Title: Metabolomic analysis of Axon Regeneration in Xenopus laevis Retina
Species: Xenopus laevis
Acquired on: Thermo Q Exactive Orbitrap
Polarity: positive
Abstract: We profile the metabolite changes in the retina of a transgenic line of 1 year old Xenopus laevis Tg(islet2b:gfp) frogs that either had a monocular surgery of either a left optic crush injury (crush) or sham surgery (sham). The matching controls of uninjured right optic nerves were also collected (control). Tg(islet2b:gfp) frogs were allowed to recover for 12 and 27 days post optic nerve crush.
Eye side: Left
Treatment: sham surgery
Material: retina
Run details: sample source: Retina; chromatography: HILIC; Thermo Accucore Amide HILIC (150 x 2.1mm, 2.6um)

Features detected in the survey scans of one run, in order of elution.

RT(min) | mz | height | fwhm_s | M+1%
1.25 | 472.3618 | 5.5e5 | 3 | -
1.25 | 625.3902 | 5.4e5 | 3 | -
1.25 | 763.3772 | 5.3e5 | 6 | -
1.25 | 481.2601 | 5.3e5 | 4 | -
1.25 | 437.2343 | 5.3e5 | 3 | 23
1.25 | 677.3221 | 5.1e5 | 5 | -
1.25 | 387.0859 | 5.0e5 | 3 | -
1.25 | 405.2596 | 5.0e5 | 4 | -
1.25 | 338.2597 | 4.9e5 | 3 | 34
1.25 | 233.0778 | 4.9e5 | 3 | -
1.25 | 786.4735 | 4.8e5 | 3 | -
1.25 | 258.2781 | 4.8e5 | 5 | -
1.25 | 71.0820 | 4.8e5 | 3 | -
1.25 | 129.1383 | 4.8e5 | 4 | -
1.25 | 111.0917 | 4.8e5 | 3 | -
1.25 | 228.2314 | 4.7e5 | 4 | -
1.25 | 541.2598 | 4.6e5 | 5 | -
1.25 | 495.0887 | 4.4e5 | 3 | -
1.25 | 121.9742 | 4.3e5 | 6 | -
1.25 | 752.5129 | 4.1e5 | 3 | -
1.25 | 106.0652 | 4.1e5 | 4 | -
1.25 | 100.1122 | 4.1e5 | 3 | -
1.25 | 94.0654 | 4.0e5 | 4 | -
1.25 | 150.1273 | 4.0e5 | 4 | -
1.25 | 268.2108 | 4.0e5 | 3 | -
1.25 | 516.3875 | 4.0e5 | 3 | -
1.25 | 114.1107 | 3.9e5 | 4 | -
1.25 | 188.1639 | 3.8e5 | 4 | -
1.25 | 499.2206 | 3.8e5 | 3 | -
1.25 | 302.2834 | 3.8e5 | 3 | -
1.25 | 239.1481 | 3.6e5 | 3 | -
1.25 | 439.2206 | 3.6e5 | 4 | -
1.25 | 389.2495 | 3.6e5 | 4 | -
1.25 | 174.1483 | 3.5e5 | 6 | -
1.25 | 127.1228 | 3.5e5 | 4 | -
1.25 | 336.2730 | 3.5e5 | 3 | -
1.25 | 669.4157 | 3.5e5 | 4 | -
1.25 | 434.2655 | 3.4e5 | 4 | -
1.25 | 81.9882 | 3.4e5 | 5 | -
1.25 | 585.2865 | 3.4e5 | 9 | -
1.25 | 208.1173 | 3.4e5 | 3 | -
1.25 | 195.1222 | 3.3e5 | 4 | -
1.25 | 280.2991 | 3.3e5 | 4 | -
1.25 | 146.9799 | 3.2e5 | 4 | -
1.25 | 564.3568 | 3.2e5 | 3 | -
1.25 | 400.3044 | 3.2e5 | 4 | -
1.25 | 326.2526 | 3.2e5 | 3 | -
1.25 | 405.0519 | 3.2e5 | 4 | -
1.25 | 271.2734 | 3.1e5 | 4 | -
1.25 | 368.2879 | 3.0e5 | 7 | -
1.25 | 796.5383 | 2.9e5 | 5 | -
1.25 | 296.2422 | 2.9e5 | 4 | -
1.25 | 255.1557 | 2.8e5 | 4 | -
1.25 | 462.2963 | 2.8e5 | 4 | -
1.25 | 468.3878 | 2.7e5 | 4 | -
1.25 | 525.2862 | 2.7e5 | 4 | -
1.25 | 251.1844 | 2.7e5 | 4 | -
1.25 | 108.0808 | 2.7e5 | 7 | -
1.25 | 428.3355 | 2.7e5 | 5 | -
1.25 | 299.3047 | 2.6e5 | 5 | -
1.25 | 200.2003 | 2.6e5 | 7 | -
1.25 | 384.2942 | 2.6e5 | 6 | -
1.25 | 474.2897 | 2.4e5 | 4 | -
1.25 | 114.1277 | 2.4e5 | 4 | -
1.25 | 158.1536 | 2.4e5 | 4 | -
1.25 | 560.4134 | 2.4e5 | 4 | -
1.25 | 425.2857 | 2.4e5 | 4 | -
1.25 | 830.4992 | 2.3e5 | 7 | -
1.25 | 173.0780 | 2.3e5 | 3 | -
1.25 | 550.3483 | 2.3e5 | 4 | 56
1.25 | 511.0836 | 2.1e5 | 4 | -
1.25 | 460.3098 | 2.1e5 | 3 | -
1.25 | 479.0941 | 2.1e5 | 5 | -
1.25 | 550.6262 | 2.1e5 | 3 | -
1.25 | 573.2954 | 2.1e5 | 5 | -
1.25 | 416.2838 | 2.0e5 | 3 | -
1.25 | 242.2468 | 2.0e5 | 7 | -
1.25 | 594.3745 | 2.0e5 | 3 | -
1.25 | 380.2123 | 1.9e5 | 6 | -
1.25 | 747.4027 | 1.9e5 | 13 | -
1.25 | 205.1904 | 1.7e5 | 5 | -
1.25 | 183.1617 | 1.6e5 | 3 | -
1.25 | 91.0536 | 1.6e5 | 6 | -
1.25 | 386.2367 | 1.6e5 | 4 | -
1.25 | 87.7003 | 1.5e5 | 4 | -
1.25 | 226.9508 | 1.5e5 | 7 | -
1.25 | 87.7011 | 1.4e5 | 6 | -
1.25 | 90.9769 | 1.4e5 | 5 | -
1.25 | 114.0662 | 1.3e5 | 4 | -
1.25 | 250.2005 | 1.3e5 | 4 | -
1.25 | 508.3198 | 1.2e5 | 5 | -
1.25 | 87.6961 | 1.2e5 | 6 | -
1.34 | 105.1118 | 1.9e5 | 4 | -
1.37 | 87.1001 | 1.5e6 | 4 | -
1.37 | 300.3251 | 1.4e6 | 4 | 19
1.37 | 353.1441 | 1.4e6 | 4 | 30
1.37 | 263.0880 | 1.2e6 | 4 | 18
1.37 | 305.1560 | 1.2e6 | 4 | 15
1.37 | 233.2005 | 1.2e6 | 4 | 16
1.37 | 344.2267 | 1.2e6 | 4 | 18
1.37 | 324.1501 | 1.2e6 | 4 | 14
1.37 | 318.2912 | 1.1e6 | 4 | 25
1.37 | 87.0920 | 1.1e6 | 4 | -
1.37 | 273.1663 | 1.1e6 | 4 | 13
1.37 | 388.2527 | 1.1e6 | 4 | 18
1.37 | 576.4087 | 1.0e6 | 4 | -
1.37 | 532.3827 | 1.0e6 | 4 | 32
1.37 | 300.2007 | 9.9e5 | 4 | -
1.37 | 620.4348 | 9.4e5 | 4 | -
1.37 | 203.1749 | 9.0e5 | 4 | 13
1.37 | 118.1226 | 8.9e5 | 4 | -
1.37 | 610.3696 | 8.7e5 | 4 | 36
1.37 | 566.3436 | 8.6e5 | 4 | 31
1.37 | 75.1003 | 8.5e5 | 4 | -
1.37 | 217.1040 | 8.3e5 | 4 | -
1.37 | 349.1821 | 8.2e5 | 4 | 8
1.37 | 102.1279 | 8.1e5 | 4 | 11
1.37 | 132.1017 | 7.9e5 | 4 | -
1.37 | 261.1300 | 7.7e5 | 4 | 9
1.37 | 346.3092 | 7.6e5 | 4 | 21
1.37 | 488.3565 | 7.6e5 | 4 | 30
1.37 | 432.2789 | 7.5e5 | 5 | 27
1.37 | 69.0453 | 7.3e5 | 4 | -
1.37 | 95.0606 | 6.8e5 | 4 | -
1.37 | 125.1071 | 6.5e5 | 5 | 7
1.37 | 337.1452 | 6.3e5 | 4 | 22
1.37 | 103.0949 | 6.3e5 | 4 | -
1.37 | 522.3175 | 6.2e5 | 4 | 27
1.37 | 631.2990 | 6.0e5 | 4 | 36
1.37 | 587.2728 | 5.9e5 | 4 | 35
1.37 | 493.3119 | 5.9e5 | 4 | -
1.37 | 698.4218 | 5.8e5 | 4 | 28
1.37 | 654.3957 | 5.8e5 | 4 | 46
1.37 | 597.3380 | 5.8e5 | 4 | 38
1.37 | 277.1131 | 5.7e5 | 4 | -
1.37 | 476.3050 | 5.7e5 | 4 | 17
1.37 | 365.1560 | 5.6e5 | 4 | 12
1.37 | 155.1441 | 5.6e5 | 4 | -
1.37 | 393.2081 | 5.6e5 | 4 | 21
1.37 | 553.3119 | 5.3e5 | 4 | -
1.37 | 326.3770 | 5.2e5 | 4 | 27
1.37 | 527.2728 | 5.0e5 | 4 | 32
1.37 | 228.2679 | 5.0e5 | 4 | 14
1.37 | 664.4609 | 4.9e5 | 4 | 45
1.37 | 121.0161 | 4.8e5 | 4 | -
1.37 | 409.1820 | 4.7e5 | 4 | -
1.37 | 139.1226 | 4.6e5 | 5 | -
1.37 | 318.2781 | 4.6e5 | 4 | 26
1.37 | 543.2467 | 4.5e5 | 4 | 44
1.37 | 331.2079 | 4.4e5 | 4 | -
1.37 | 708.4869 | 4.2e5 | 4 | 38
1.37 | 675.3249 | 4.1e5 | 4 | 43
1.37 | 313.1974 | 4.1e5 | 4 | -
1.37 | 571.2989 | 4.1e5 | 4 | 46
1.37 | 685.3903 | 4.0e5 | 4 | -
1.37 | 196.2054 | 3.9e5 | 4 | -
1.37 | 342.3355 | 3.9e5 | 4 | -
1.37 | 116.1070 | 3.9e5 | 4 | -
1.37 | 123.0790 | 3.8e5 | 4 | -
1.37 | 118.0862 | 3.8e5 | 4 | -
1.37 | 312.2886 | 3.7e5 | 4 | -
1.37 | 449.2858 | 3.7e5 | 4 | -
1.37 | 437.2343 | 3.6e5 | 4 | 15
1.37 | 719.3510 | 3.6e5 | 4 | 27
1.37 | 537.3379 | 3.5e5 | 4 | 43
1.37 | 106.0458 | 3.5e5 | 4 | -
1.37 | 328.2318 | 3.5e5 | 5 | 28
1.37 | 368.4239 | 3.4e5 | 4 | 18
1.37 | 509.2858 | 3.4e5 | 4 | -
1.37 | 119.1178 | 3.3e5 | 4 | -
1.37 | 141.1382 | 3.3e5 | 4 | -
1.37 | 641.3640 | 3.3e5 | 4 | 54
1.37 | 453.2081 | 3.3e5 | 4 | -
1.37 | 296.2938 | 3.3e5 | 4 | -
1.37 | 321.1299 | 3.1e5 | 4 | 35
1.37 | 478.2914 | 3.1e5 | 4 | 38
1.37 | 270.2783 | 3.1e5 | 4 | -
1.37 | 497.2343 | 3.1e5 | 5 | -
1.37 | 111.0917 | 3.0e5 | 4 | -
1.37 | 520.3311 | 3.0e5 | 4 | -
1.37 | 472.3617 | 3.0e5 | 4 | 29
1.37 | 314.3042 | 3.0e5 | 4 | -
1.37 | 115.1230 | 2.9e5 | 4 | -
1.37 | 308.2422 | 2.9e5 | 4 | 32
1.37 | 483.2468 | 2.8e5 | 4 | 17
1.37 | 371.0910 | 2.8e5 | 4 | 37
1.37 | 182.1898 | 2.8e5 | 5 | -
1.37 | 160.1328 | 2.7e5 | 4 | -
1.37 | 742.4478 | 2.7e5 | 4 | 45
1.37 | 130.1588 | 2.7e5 | 4 | -
1.37 | 100.1123 | 2.7e5 | 4 | -
1.37 | 506.3228 | 2.6e5 | 4 | 28
1.37 | 366.2910 | 2.6e5 | 4 | -
1.37 | 215.1248 | 2.6e5 | 4 | -
1.37 | 242.2834 | 2.6e5 | 4 | -
1.37 | 101.1075 | 2.5e5 | 6 | -
1.37 | 313.3201 | 2.5e5 | 4 | -
1.37 | 581.3639 | 2.5e5 | 4 | 20
1.37 | 338.2596 | 2.5e5 | 4 | -
1.37 | 106.0652 | 2.4e5 | 4 | -
1.37 | 348.3249 | 2.4e5 | 4 | -
1.37 | 414.3351 | 2.3e5 | 5 | -
1.37 | 81.9882 | 2.2e5 | 4 | -
1.37 | 499.2207 | 2.2e5 | 4 | -
1.37 | 481.2604 | 2.2e5 | 4 | -
1.37 | 129.1384 | 2.2e5 | 4 | -
1.37 | 405.0520 | 2.2e5 | 4 | -
1.37 | 147.1205 | 2.2e5 | 4 | -
1.37 | 212.1486 | 2.2e5 | 4 | -
1.37 | 153.1382 | 2.1e5 | 4 | -
1.37 | 615.3248 | 2.1e5 | 4 | 48
1.37 | 144.9817 | 2.1e5 | 4 | -
1.37 | 374.3405 | 2.1e5 | 4 | -
1.37 | 541.2601 | 2.1e5 | 5 | -
1.37 | 94.0654 | 2.0e5 | 4 | -
1.37 | 372.2579 | 2.0e5 | 6 | -
1.37 | 127.1228 | 2.0e5 | 4 | -
1.37 | 495.0894 | 2.0e5 | 4 | -
1.37 | 233.0779 | 2.0e5 | 4 | -
1.37 | 368.3510 | 2.0e5 | 4 | -
1.37 | 208.1173 | 1.9e5 | 4 | -
1.37 | 330.3144 | 1.9e5 | 4 | -
1.37 | 659.3507 | 1.9e5 | 4 | -
1.37 | 91.0544 | 1.9e5 | 4 | -
1.37 | 146.0184 | 1.8e5 | 5 | -
1.37 | 277.1040 | 1.8e5 | 4 | -
1.37 | 752.5135 | 1.8e5 | 4 | -
1.37 | 416.2840 | 1.8e5 | 4 | -
1.37 | 108.0808 | 1.7e5 | 4 | -
1.37 | 669.4160 | 1.7e5 | 5 | -
1.37 | 114.1277 | 1.7e5 | 4 | -
1.37 | 786.4739 | 1.7e5 | 5 | 80
1.37 | 729.4163 | 1.7e5 | 5 | -
1.37 | 312.3615 | 1.7e5 | 4 | -
1.37 | 625.3903 | 1.6e5 | 4 | -
1.37 | 387.0858 | 1.6e5 | 4 | -
1.37 | 258.2782 | 1.6e5 | 4 | -
1.37 | 150.1274 | 1.6e5 | 5 | -
1.37 | 270.3146 | 1.6e5 | 4 | -
1.37 | 465.2601 | 1.5e5 | 5 | -
1.37 | 268.2109 | 1.5e5 | 4 | -
1.37 | 302.2832 | 1.5e5 | 5 | -
1.37 | 340.3199 | 1.5e5 | 4 | -
1.37 | 97.0763 | 1.5e5 | 4 | -
1.37 | 462.2963 | 1.4e5 | 5 | -
1.37 | 188.1640 | 1.4e5 | 5 | -
1.37 | 439.2206 | 1.4e5 | 5 | -
1.37 | 255.1558 | 1.3e5 | 4 | -
1.37 | 336.2732 | 1.3e5 | 5 | -
1.37 | 479.0939 | 1.3e5 | 4 | -
1.37 | 560.4135 | 1.3e5 | 4 | -
1.37 | 405.2597 | 1.3e5 | 4 | -
1.37 | 146.9799 | 1.3e5 | 5 | -
1.37 | 703.3767 | 1.3e5 | 6 | -
1.37 | 90.0916 | 1.2e5 | 7 | -
1.37 | 594.3745 | 1.2e5 | 6 | -
1.37 | 285.2890 | 1.2e5 | 4 | -
1.41 | 146.1171 | 6.3e5 | 3 | -
1.51 | 352.1812 | 1.6e6 | 6 | 24
1.51 | 324.1500 | 6.0e5 | 6 | 20
1.51 | 69.0453 | 2.3e5 | 5 | -
1.51 | 87.0920 | 2.2e5 | 6 | -
1.51 | 631.2988 | 2.0e5 | 6 | 36
1.51 | 365.1559 | 1.9e5 | 6 | -
1.51 | 95.0606 | 1.8e5 | 5 | -
1.51 | 472.3616 | 1.7e5 | 6 | 40
1.51 | 685.3900 | 1.4e5 | 6 | -
1.51 | 641.3638 | 1.4e5 | 7 | 40
1.53 | 83.0608 | 1.5e6 | 5 | 5
1.53 | 344.2267 | 1.0e6 | 6 | 17
1.53 | 88.1124 | 1.0e6 | 4 | 5
1.53 | 105.1104 | 1.0e6 | 5 | -
1.53 | 113.1073 | 9.3e5 | 6 | 8
1.53 | 79.9901 | 9.0e5 | 3 | -
1.53 | 532.3826 | 8.9e5 | 6 | 34
1.53 | 576.4085 | 8.7e5 | 6 | 34
1.53 | 360.3611 | 8.6e5 | 6 | 30
1.53 | 300.2006 | 8.5e5 | 6 | 18
1.53 | 388.2526 | 8.0e5 | 6 | 21
1.53 | 318.2911 | 7.7e5 | 6 | 19
1.53 | 610.3695 | 7.6e5 | 6 | 35
1.53 | 432.2788 | 7.3e5 | 6 | 21
1.53 | 654.3956 | 7.2e5 | 5 | 28
1.53 | 620.4347 | 6.8e5 | 6 | 25
1.53 | 566.3435 | 6.6e5 | 6 | 34
1.53 | 300.3250 | 6.2e5 | 6 | 22
1.53 | 233.2004 | 6.1e5 | 6 | 19
1.53 | 353.1440 | 6.0e5 | 7 | 34
1.53 | 263.0880 | 5.9e5 | 6 | 22
1.53 | 488.3564 | 5.6e5 | 6 | 25
1.53 | 167.1538 | 5.5e5 | 6 | 10
1.53 | 305.1559 | 5.3e5 | 6 | 11
1.53 | 125.1071 | 5.2e5 | 6 | 7
1.53 | 476.3049 | 4.7e5 | 6 | 23
1.53 | 522.3175 | 4.6e5 | 6 | 35
1.53 | 698.4218 | 4.5e5 | 6 | 32
1.53 | 664.4606 | 4.1e5 | 6 | 27
1.53 | 139.1226 | 4.1e5 | 6 | -
1.53 | 87.1001 | 4.1e5 | 4 | -
1.53 | 256.1745 | 4.1e5 | 6 | 8
1.53 | 217.1040 | 4.0e5 | 6 | 11
1.53 | 196.2054 | 4.0e5 | 6 | -
1.53 | 261.1300 | 3.5e5 | 6 | -
1.53 | 203.1748 | 3.4e5 | 6 | 12
1.53 | 444.3304 | 3.3e5 | 6 | 25
1.53 | 349.1820 | 3.3e5 | 7 | -
1.53 | 132.0029 | 3.2e5 | 4 | -
1.53 | 132.1016 | 2.8e5 | 6 | -
1.53 | 228.2679 | 2.8e5 | 6 | 19
1.53 | 118.0862 | 2.7e5 | 6 | -
1.53 | 182.1898 | 2.6e5 | 6 | -
1.53 | 308.2420 | 2.6e5 | 6 | -
1.53 | 81.0451 | 2.5e5 | 4 | -
1.53 | 708.4869 | 2.5e5 | 6 | 46
1.53 | 326.3769 | 2.3e5 | 6 | -
1.53 | 393.2080 | 2.3e5 | 7 | 17
1.53 | 520.3309 | 2.3e5 | 6 | 18
1.53 | 318.2781 | 2.3e5 | 6 | -
1.53 | 277.1131 | 2.3e5 | 6 | 20
1.53 | 240.1797 | 2.2e5 | 6 | -
1.53 | 493.3119 | 2.2e5 | 6 | 28
1.53 | 111.0917 | 2.2e5 | 6 | -
1.53 | 141.1382 | 2.1e5 | 6 | -
1.53 | 123.0789 | 2.1e5 | 4 | -
1.53 | 742.4477 | 2.1e5 | 6 | 42
1.53 | 130.1588 | 2.0e5 | 6 | -
1.53 | 146.0184 | 1.9e5 | 4 | -
1.53 | 104.1053 | 1.9e5 | 3 | -
1.53 | 155.1440 | 1.8e5 | 6 | -
1.53 | 587.2726 | 1.8e5 | 6 | 26
1.53 | 527.2728 | 1.8e5 | 6 | 33
1.53 | 409.1820 | 1.7e5 | 6 | 19
1.53 | 553.3118 | 1.7e5 | 6 | 41
1.53 | 313.3201 | 1.6e5 | 6 | 18
1.53 | 437.2342 | 1.6e5 | 7 | -
1.53 | 285.3270 | 1.6e5 | 4 | 22
1.53 | 296.2421 | 1.6e5 | 6 | -
1.53 | 212.1486 | 1.6e5 | 6 | -
1.53 | 366.2908 | 1.5e5 | 6 | 25
1.53 | 368.4238 | 1.5e5 | 6 | 22
1.53 | 516.3877 | 1.5e5 | 6 | 42
1.53 | 215.1247 | 1.5e5 | 6 | -
1.53 | 506.3226 | 1.4e5 | 6 | 46
1.53 | 331.2078 | 1.4e5 | 6 | -
1.53 | 100.1122 | 1.4e5 | 5 | -
1.53 | 336.2731 | 1.4e5 | 6 | -
1.53 | 481.2601 | 1.3e5 | 6 | -
1.53 | 483.2467 | 1.3e5 | 6 | 33
1.53 | 571.2991 | 1.3e5 | 6 | -
1.53 | 371.0909 | 1.3e5 | 7 | -
1.53 | 312.2885 | 1.3e5 | 6 | -
1.53 | 270.2782 | 1.2e5 | 6 | -
1.53 | 453.2079 | 1.2e5 | 6 | 28
1.53 | 321.1299 | 1.2e5 | 6 | 34
1.53 | 449.2857 | 1.2e5 | 6 | 28
1.56 | 146.1171 | 1.4e6 | 6 | 9
1.56 | 282.3146 | 5.6e5 | 6 | 19
1.56 | 273.1662 | 4.3e5 | 6 | -
1.56 | 346.3092 | 4.0e5 | 6 | 20
1.56 | 284.2057 | 3.9e5 | 7 | 17
1.56 | 328.2318 | 3.8e5 | 6 | 14
1.56 | 118.1225 | 3.0e5 | 6 | -
1.56 | 337.1452 | 2.6e5 | 6 | 25
1.56 | 478.2913 | 2.5e5 | 6 | 25
1.56 | 372.2579 | 2.2e5 | 6 | 21
1.56 | 284.3236 | 2.1e5 | 4 | -
1.56 | 313.1973 | 2.1e5 | 6 | 22
1.56 | 116.1069 | 2.0e5 | 6 | -
1.56 | 597.3378 | 1.8e5 | 6 | -
1.56 | 342.3355 | 1.6e5 | 6 | -
1.56 | 208.1173 | 1.6e5 | 6 | -
1.56 | 675.3248 | 1.5e5 | 6 | -
1.56 | 537.3380 | 1.5e5 | 6 | 34
1.56 | 338.2596 | 1.4e5 | 6 | -
1.56 | 242.2833 | 1.3e5 | 7 | -
1.56 | 348.3248 | 1.3e5 | 6 | 22
1.56 | 314.3041 | 1.3e5 | 7 | -
1.56 | 119.1178 | 1.2e5 | 6 | -
1.56 | 160.1327 | 1.2e5 | 10 | -
1.63 | 132.1017 | 2.5e5 | 3 | -
1.65 | 83.0608 | 8.9e5 | 4 | -
1.65 | 88.1124 | 6.2e5 | 4 | -
1.65 | 79.9901 | 5.0e5 | 4 | -
1.65 | 203.1749 | 3.1e5 | 4 | -
1.65 | 87.1001 | 2.8e5 | 4 | -
1.65 | 87.0920 | 2.2e5 | 5 | -
1.65 | 631.2990 | 1.7e5 | 4 | -
1.65 | 69.0453 | 1.4e5 | 7 | -
1.70 | 83.0608 | 7.1e5 | 3 | -
1.77 | 113.1074 | 1.2e6 | 4 | 6
1.77 | 352.1813 | 1.2e6 | 4 | 22
1.77 | 167.1539 | 7.8e5 | 4 | 9
1.77 | 300.3251 | 7.0e5 | 4 | 19
1.77 | 318.2912 | 6.3e5 | 4 | 20
1.77 | 263.0881 | 6.0e5 | 4 | 18
1.77 | 286.3369 | 5.9e5 | 4 | 8
1.77 | 282.3147 | 5.5e5 | 4 | 18
1.77 | 217.1041 | 5.3e5 | 4 | 10
1.77 | 273.1664 | 5.3e5 | 4 | 12
1.77 | 125.1072 | 5.2e5 | 4 | -
